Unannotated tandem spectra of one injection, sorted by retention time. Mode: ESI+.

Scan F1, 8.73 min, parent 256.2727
(98.093, 46)
(112.106, 24)
(121.066, 29)
(121.100, 32)
(153.123, 25)
(156.085, 26)
(173.012, 25)
(210.218, 26)
(234.941, 25)
(238.250, 100)

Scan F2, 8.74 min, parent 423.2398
(107.050, 73)
(109.098, 76)
(123.116, 100)
(135.122, 65)
(185.132, 64)
(255.094, 67)
(305.922, 64)
(379.191, 65)
(421.212, 69)
(421.253, 65)

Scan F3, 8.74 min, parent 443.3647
(98.993, 31)
(101.881, 32)
(109.098, 31)
(166.098, 37)
(175.102, 34)
(239.121, 33)
(273.217, 34)
(285.145, 33)
(401.242, 46)
(441.347, 100)

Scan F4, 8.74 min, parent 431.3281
(153.056, 46)
(235.136, 47)
(237.118, 43)
(303.233, 42)
(329.142, 42)
(347.231, 44)
(379.187, 45)
(413.303, 100)
(414.296, 71)
(429.248, 50)

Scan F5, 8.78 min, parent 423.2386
(98.983, 70)
(109.065, 70)
(116.050, 81)
(121.099, 78)
(151.115, 76)
(153.138, 89)
(223.099, 70)
(233.227, 100)
(239.913, 79)
(253.153, 71)

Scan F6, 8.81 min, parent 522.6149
(120.015, 82)
(135.081, 92)
(151.146, 87)
(243.213, 83)
(264.131, 92)
(371.248, 83)
(480.299, 78)
(520.360, 100)
(520.471, 80)
(520.817, 95)

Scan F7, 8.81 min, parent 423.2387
(91.051, 82)
(113.093, 77)
(177.043, 85)
(203.045, 81)
(251.098, 85)
(310.187, 79)
(319.229, 82)
(332.806, 81)
(333.198, 79)
(421.211, 100)

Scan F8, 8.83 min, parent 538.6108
(111.120, 16)
(161.821, 17)
(183.138, 16)
(213.197, 19)
(257.266, 17)
(284.288, 21)
(461.753, 18)
(495.262, 17)
(496.323, 18)
(536.608, 100)

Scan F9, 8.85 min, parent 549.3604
(74.903, 48)
(191.187, 47)
(207.066, 73)
(225.073, 69)
(281.142, 70)
(437.218, 83)
(489.318, 100)
(547.345, 51)
(547.396, 49)
(547.467, 67)

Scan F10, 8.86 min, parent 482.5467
(104.103, 33)
(123.112, 37)
(136.119, 35)
(182.049, 34)
(243.230, 45)
(254.279, 100)
(258.273, 68)
(339.373, 33)
(369.210, 37)
(480.497, 35)

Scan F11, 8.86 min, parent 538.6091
(270.310, 20)
(286.314, 21)
(310.190, 19)
(311.151, 28)
(332.232, 16)
(362.692, 16)
(423.228, 21)
(495.259, 27)
(535.309, 26)
(536.613, 100)

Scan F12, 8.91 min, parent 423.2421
(123.116, 89)
(124.116, 82)
(136.121, 81)
(157.101, 69)
(175.008, 76)
(226.042, 69)
(237.116, 82)
(313.156, 76)
(352.303, 71)
(404.918, 100)

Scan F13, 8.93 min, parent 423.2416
(109.102, 100)
(165.160, 53)
(175.147, 67)
(179.144, 64)
(193.082, 100)
(209.079, 53)
(240.177, 72)
(245.827, 53)
(258.955, 58)
(328.210, 59)

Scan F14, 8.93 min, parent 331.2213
(52.034, 66)
(110.067, 100)
(122.950, 71)
(140.107, 68)
(194.029, 73)
(201.873, 71)
(203.068, 64)
(203.162, 77)
(216.011, 82)
(273.144, 66)

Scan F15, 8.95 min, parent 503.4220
(219.106, 38)
(236.111, 40)
(291.225, 44)
(322.203, 36)
(381.190, 40)
(500.406, 60)
(501.297, 46)
(501.350, 100)
(501.369, 47)
(501.384, 92)

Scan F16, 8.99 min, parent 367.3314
(110.058, 100)
(116.103, 52)
(121.062, 46)
(161.096, 48)
(178.160, 46)
(179.064, 48)
(181.078, 58)
(182.995, 51)
(224.092, 60)
(228.105, 54)

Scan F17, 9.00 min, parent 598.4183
(144.076, 91)
(150.057, 68)
(165.101, 69)
(212.942, 64)
(291.243, 71)
(374.353, 66)
(461.283, 68)
(474.955, 68)
(505.482, 100)
(595.369, 79)

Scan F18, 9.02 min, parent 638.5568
(145.103, 35)
(151.146, 37)
(163.110, 36)
(226.948, 45)
(235.166, 35)
(242.075, 35)
(256.125, 35)
(295.187, 100)
(521.411, 37)
(635.481, 41)

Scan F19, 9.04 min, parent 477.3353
(151.073, 42)
(153.057, 86)
(250.203, 41)
(365.194, 100)
(365.256, 42)
(417.303, 46)
(475.279, 41)
(475.314, 59)
(475.355, 40)
(475.398, 41)

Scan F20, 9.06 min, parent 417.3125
(96.045, 92)
(123.123, 90)
(146.986, 81)
(151.109, 81)
(159.121, 83)
(163.147, 98)
(291.240, 87)
(361.189, 95)
(385.271, 87)
(415.293, 100)

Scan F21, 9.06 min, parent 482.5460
(123.117, 16)
(226.251, 18)
(230.248, 20)
(240.271, 27)
(254.282, 100)
(255.289, 23)
(258.279, 47)
(259.280, 28)
(282.311, 49)
(464.520, 57)

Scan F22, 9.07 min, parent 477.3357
(153.052, 66)
(191.179, 45)
(306.169, 45)
(365.194, 100)
(387.180, 32)
(413.312, 33)
(435.312, 32)
(474.405, 44)
(475.337, 50)
(475.406, 35)

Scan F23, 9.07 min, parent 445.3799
(111.076, 100)
(123.119, 80)
(125.096, 95)
(221.217, 84)
(255.183, 87)
(292.179, 80)
(330.208, 85)
(331.170, 84)
(339.213, 80)
(359.259, 80)

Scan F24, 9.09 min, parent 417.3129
(95.084, 30)
(123.046, 34)
(148.079, 35)
(207.102, 30)
(277.153, 30)
(329.189, 30)
(385.269, 100)
(386.276, 38)
(415.289, 32)
(415.352, 33)

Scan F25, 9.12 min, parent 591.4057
(105.072, 57)
(223.102, 56)
(235.134, 77)
(263.162, 73)
(322.139, 53)
(479.262, 100)
(501.425, 68)
(588.471, 62)
(588.500, 54)
(589.466, 96)

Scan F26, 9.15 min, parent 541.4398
(189.052, 25)
(197.084, 30)
(263.097, 27)
(282.312, 39)
(379.714, 27)
(487.364, 32)
(492.545, 25)
(520.578, 41)
(538.592, 64)
(539.591, 100)

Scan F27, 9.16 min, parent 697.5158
(163.153, 35)
(291.121, 34)
(392.308, 35)
(398.228, 43)
(477.313, 35)
(556.469, 78)
(557.465, 64)
(574.470, 61)
(654.436, 100)
(655.454, 48)

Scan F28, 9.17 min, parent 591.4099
(137.135, 58)
(168.073, 57)
(247.202, 62)
(315.170, 55)
(324.847, 55)
(333.154, 68)
(371.742, 55)
(561.380, 61)
(589.355, 59)
(589.435, 100)

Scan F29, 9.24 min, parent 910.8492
(219.893, 4)
(345.988, 3)
(438.503, 100)
(439.505, 25)
(440.507, 12)
(441.516, 4)
(482.524, 3)
(495.297, 3)
(511.309, 3)
(653.159, 3)

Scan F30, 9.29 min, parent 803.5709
(222.118, 25)
(392.305, 19)
(413.265, 100)
(414.265, 67)
(417.368, 47)
(418.373, 21)
(438.504, 36)
(482.533, 19)
(522.606, 21)
(801.547, 18)

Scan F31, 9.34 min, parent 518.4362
(158.963, 26)
(209.116, 65)
(358.344, 31)
(457.399, 41)
(459.271, 29)
(499.377, 39)
(515.407, 57)
(515.441, 100)
(516.446, 48)
(516.536, 39)

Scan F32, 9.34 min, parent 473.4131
(125.063, 42)
(164.075, 36)
(167.036, 35)
(172.114, 100)
(263.159, 51)
(305.139, 41)
(361.154, 41)
(417.251, 39)
(430.284, 36)
(471.366, 46)

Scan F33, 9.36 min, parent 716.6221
(98.983, 29)
(123.118, 16)
(155.010, 48)
(226.953, 17)
(338.340, 100)
(339.342, 23)
(379.206, 17)
(379.261, 50)
(419.273, 21)
(713.485, 18)

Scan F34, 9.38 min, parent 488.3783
(139.075, 9)
(262.101, 14)
(321.125, 6)
(374.227, 78)
(375.235, 21)
(377.182, 12)
(378.196, 8)
(485.399, 20)
(485.521, 10)
(486.354, 100)

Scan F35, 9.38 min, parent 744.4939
(149.044, 84)
(184.069, 91)
(205.101, 64)
(213.096, 64)
(360.316, 63)
(392.360, 100)
(405.188, 90)
(407.210, 87)
(658.495, 57)
(741.494, 55)

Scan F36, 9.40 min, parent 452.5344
(109.101, 74)
(115.095, 62)
(121.062, 64)
(123.120, 70)
(137.135, 68)
(163.143, 77)
(180.982, 61)
(307.109, 60)
(393.253, 88)
(450.500, 100)

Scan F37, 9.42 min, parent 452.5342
(119.071, 69)
(136.089, 69)
(213.131, 71)
(301.091, 64)
(390.274, 64)
(434.389, 71)
(436.453, 67)
(439.156, 64)
(450.228, 100)
(450.680, 79)

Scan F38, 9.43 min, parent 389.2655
(167.038, 61)
(176.120, 73)
(235.103, 59)
(235.164, 59)
(240.270, 58)
(247.093, 70)
(277.131, 100)
(285.031, 61)
(329.177, 64)
(387.233, 58)

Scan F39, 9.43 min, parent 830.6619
(125.133, 73)
(158.963, 100)
(173.159, 66)
(313.121, 80)
(356.067, 69)
(359.055, 67)
(397.189, 64)
(420.885, 76)
(438.532, 71)
(491.366, 70)

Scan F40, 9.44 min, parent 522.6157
(125.091, 66)
(185.107, 60)
(270.314, 71)
(272.296, 64)
(277.178, 66)
(327.118, 64)
(351.723, 66)
(464.514, 100)
(508.970, 78)
(519.567, 64)

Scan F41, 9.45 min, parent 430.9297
(107.085, 36)
(123.082, 39)
(158.961, 86)
(225.076, 33)
(226.952, 100)
(249.111, 39)
(259.137, 37)
(429.255, 40)
(429.320, 45)
(429.370, 41)

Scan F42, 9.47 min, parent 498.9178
(127.074, 18)
(158.966, 27)
(226.951, 100)
(351.186, 19)
(360.328, 23)
(389.224, 20)
(413.339, 24)
(496.195, 18)
(496.267, 22)
(497.229, 21)

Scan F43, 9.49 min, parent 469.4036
(120.053, 52)
(162.966, 47)
(172.118, 100)
(181.085, 46)
(251.118, 52)
(275.057, 45)
(415.408, 47)
(451.193, 46)
(466.534, 47)
(467.303, 84)

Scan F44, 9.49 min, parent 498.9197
(103.056, 18)
(155.127, 18)
(158.963, 23)
(207.168, 20)
(226.951, 100)
(233.170, 21)
(483.253, 17)
(496.830, 31)
(497.242, 22)
(497.394, 23)

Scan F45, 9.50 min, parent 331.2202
(103.953, 84)
(111.120, 82)
(121.100, 92)
(157.097, 86)
(179.068, 78)
(186.883, 84)
(221.882, 88)
(232.101, 86)
(255.124, 80)
(264.287, 100)

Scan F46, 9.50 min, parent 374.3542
(111.005, 27)
(133.088, 30)
(150.091, 100)
(150.121, 21)
(151.093, 23)
(191.191, 24)
(250.163, 21)
(261.166, 36)
(319.213, 22)
(329.031, 21)

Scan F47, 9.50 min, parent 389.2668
(123.044, 29)
(136.926, 28)
(149.023, 31)
(203.140, 31)
(269.020, 28)
(271.208, 29)
(275.159, 33)
(277.143, 33)
(329.168, 31)
(387.241, 100)

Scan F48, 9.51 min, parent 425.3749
(94.991, 66)
(109.103, 100)
(117.077, 66)
(125.134, 64)
(163.146, 64)
(164.155, 61)
(220.931, 66)
(261.078, 64)
(308.123, 66)
(423.225, 100)

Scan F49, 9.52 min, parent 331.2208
(91.056, 67)
(98.981, 79)
(121.107, 100)
(172.103, 67)
(197.089, 67)
(251.061, 54)
(280.270, 57)
(314.190, 67)
(315.168, 64)
(329.197, 71)

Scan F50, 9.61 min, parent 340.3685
(88.075, 98)
(97.105, 67)
(107.083, 52)
(116.052, 53)
(121.060, 51)
(123.083, 83)
(158.161, 67)
(161.133, 56)
(163.148, 100)
(208.030, 52)

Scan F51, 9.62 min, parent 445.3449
(123.048, 100)
(140.043, 60)
(158.961, 67)
(215.161, 71)
(277.145, 59)
(295.156, 58)
(310.015, 59)
(346.205, 74)
(430.398, 59)
(443.327, 62)

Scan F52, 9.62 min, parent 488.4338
(111.115, 64)
(123.043, 66)
(140.041, 67)
(219.176, 74)
(241.004, 77)
(305.135, 85)
(418.211, 100)
(485.309, 89)
(485.390, 93)
(486.513, 81)

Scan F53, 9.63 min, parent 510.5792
(254.281, 100)
(255.293, 33)
(256.292, 19)
(258.276, 71)
(282.314, 94)
(283.316, 24)
(286.307, 51)
(492.546, 97)
(493.548, 29)
(508.548, 32)

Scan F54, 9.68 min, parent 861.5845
(415.175, 32)
(466.535, 100)
(467.537, 33)
(471.233, 43)
(510.560, 25)
(511.566, 17)
(527.304, 22)
(528.303, 15)
(581.231, 15)
(637.289, 18)

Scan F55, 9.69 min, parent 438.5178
(98.105, 78)
(133.112, 80)
(137.056, 100)
(151.144, 76)
(167.071, 80)
(194.123, 95)
(208.105, 73)
(277.264, 87)
(382.266, 76)
(436.265, 82)

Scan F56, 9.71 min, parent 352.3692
(95.081, 83)
(107.084, 85)
(109.102, 82)
(170.196, 100)
(179.096, 77)
(212.106, 80)
(235.133, 82)
(251.167, 78)
(287.209, 73)
(293.129, 75)

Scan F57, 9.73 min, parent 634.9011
(123.043, 15)
(157.047, 15)
(158.963, 30)
(226.952, 100)
(251.130, 15)
(294.943, 16)
(409.208, 15)
(631.512, 17)
(632.450, 16)
(633.378, 24)

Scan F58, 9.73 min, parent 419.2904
(122.056, 60)
(162.126, 60)
(177.090, 61)
(247.140, 53)
(264.206, 59)
(277.176, 58)
(307.219, 53)
(374.270, 55)
(417.255, 100)
(417.339, 61)

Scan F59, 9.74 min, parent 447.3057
(108.964, 50)
(249.185, 48)
(259.097, 45)
(317.256, 45)
(333.272, 50)
(351.157, 54)
(385.438, 53)
(389.302, 67)
(445.272, 76)
(445.362, 100)

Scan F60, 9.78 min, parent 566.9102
(123.118, 18)
(158.963, 67)
(226.951, 100)
(282.312, 61)
(404.373, 18)
(520.580, 87)
(521.579, 40)
(563.367, 23)
(564.380, 65)
(565.336, 32)

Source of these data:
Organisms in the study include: Acropora, Porites
Instrument: maXis
Extract: 70% methanol
Setting: Vostok island
Method: maXis qTOF positive mode
Transect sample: A
Material: coral or algae tissue disc
Project: Southern Line Islands Coral Interactions metabolome
Repository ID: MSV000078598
